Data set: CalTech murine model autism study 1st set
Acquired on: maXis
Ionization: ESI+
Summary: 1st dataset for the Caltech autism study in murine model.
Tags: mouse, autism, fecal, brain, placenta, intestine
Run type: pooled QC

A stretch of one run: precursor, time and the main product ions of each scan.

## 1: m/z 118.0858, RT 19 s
98.9752 29
118.0860 100

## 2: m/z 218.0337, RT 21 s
98.9745 73
116.9836 15
132.9584 9
155.9786 20
156.9767 13
157.9760 11
159.0003 23
177.0074 45
195.0171 100
208.9977 9

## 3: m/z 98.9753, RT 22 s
98.9750 100

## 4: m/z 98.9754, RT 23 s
80.9774 3
98.9742 100

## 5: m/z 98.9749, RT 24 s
98.0613 5
98.9753 100

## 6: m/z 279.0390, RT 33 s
98.9740 26
158.9946 32
170.9609 9
177.0065 100
189.0004 15
193.9373 10
195.0231 37
207.0214 10
221.0138 14
237.0212 21

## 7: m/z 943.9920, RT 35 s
495.9139 8
633.4225 7
676.5319 8
686.6725 7
710.2978 10
762.3896 12
790.8644 8
801.7546 8
804.6253 9
943.9934 100

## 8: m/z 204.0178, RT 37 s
98.9740 100
116.9871 21
135.0026 31
140.0004 20
144.9804 32
158.9734 51
163.0203 46
174.9874 31
176.9870 68
195.0205 32

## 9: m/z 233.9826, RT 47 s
132.9543 34
150.9688 20
172.9572 14
173.9617 17
174.9716 81
175.0235 16
192.9769 100
209.9814 23
210.9701 24
210.9925 17

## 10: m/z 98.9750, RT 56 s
98.9753 100

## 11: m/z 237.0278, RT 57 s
98.9749 50
132.9595 24
158.9940 27
176.0231 16
176.9756 18
177.0081 49
193.9748 18
195.0157 100
196.0257 23
237.0281 33

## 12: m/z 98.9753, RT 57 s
98.9750 100
99.0400 4

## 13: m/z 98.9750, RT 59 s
97.9651 8
98.9549 4
98.9751 100
99.0416 3

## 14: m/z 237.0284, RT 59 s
98.9747 31
116.9864 12
134.0593 13
158.9969 26
175.9667 14
176.9695 14
177.0054 86
189.0309 15
189.9868 18
195.0173 100

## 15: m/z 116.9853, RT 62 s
98.9754 100
109.4598 5
116.9849 8

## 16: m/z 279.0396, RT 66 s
98.9783 22
100.9957 21
116.9849 31
149.0219 12
158.9973 48
177.0069 100
193.0060 16
195.0181 81
219.0233 17
237.0296 50

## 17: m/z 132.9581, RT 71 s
86.0936 10
96.9945 20
115.0740 15
116.9226 20
132.9578 100

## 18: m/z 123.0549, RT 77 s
80.0481 6
123.0537 100

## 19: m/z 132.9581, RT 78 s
86.0983 41
86.9568 15
88.0613 9
90.9496 15
108.9532 8
108.9972 13
128.9827 9
131.0099 15
132.9595 100

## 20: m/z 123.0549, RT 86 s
122.0596 10
123.0546 100

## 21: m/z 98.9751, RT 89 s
98.9752 100

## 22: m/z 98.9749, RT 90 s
98.0723 3
98.9750 100

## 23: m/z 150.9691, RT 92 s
86.9017 7
90.0198 8
119.0617 9
128.0101 16
132.0013 5
132.9563 100
134.0444 9
134.9424 5
146.9820 4
150.9669 91

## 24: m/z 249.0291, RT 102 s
98.9744 39
116.9837 17
118.9998 20
136.0583 17
188.9850 15
189.0089 35
207.0208 100
225.0094 14
225.0317 20
235.9593 11

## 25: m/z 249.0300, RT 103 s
98.9703 11
99.9795 8
126.9799 9
145.0985 8
146.9957 8
161.0075 10
165.0010 11
189.0040 37
207.0150 100
207.9513 9

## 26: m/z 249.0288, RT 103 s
133.9598 15
136.0591 17
161.0128 24
183.1355 14
189.0012 41
201.8774 15
207.0180 100
210.9856 12
220.9776 15
225.0265 24

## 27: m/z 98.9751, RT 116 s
97.9679 3
98.9749 100

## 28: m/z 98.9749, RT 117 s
98.9751 100

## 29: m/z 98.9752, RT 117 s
97.9675 5
98.9755 100

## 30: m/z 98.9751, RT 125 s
98.9748 100
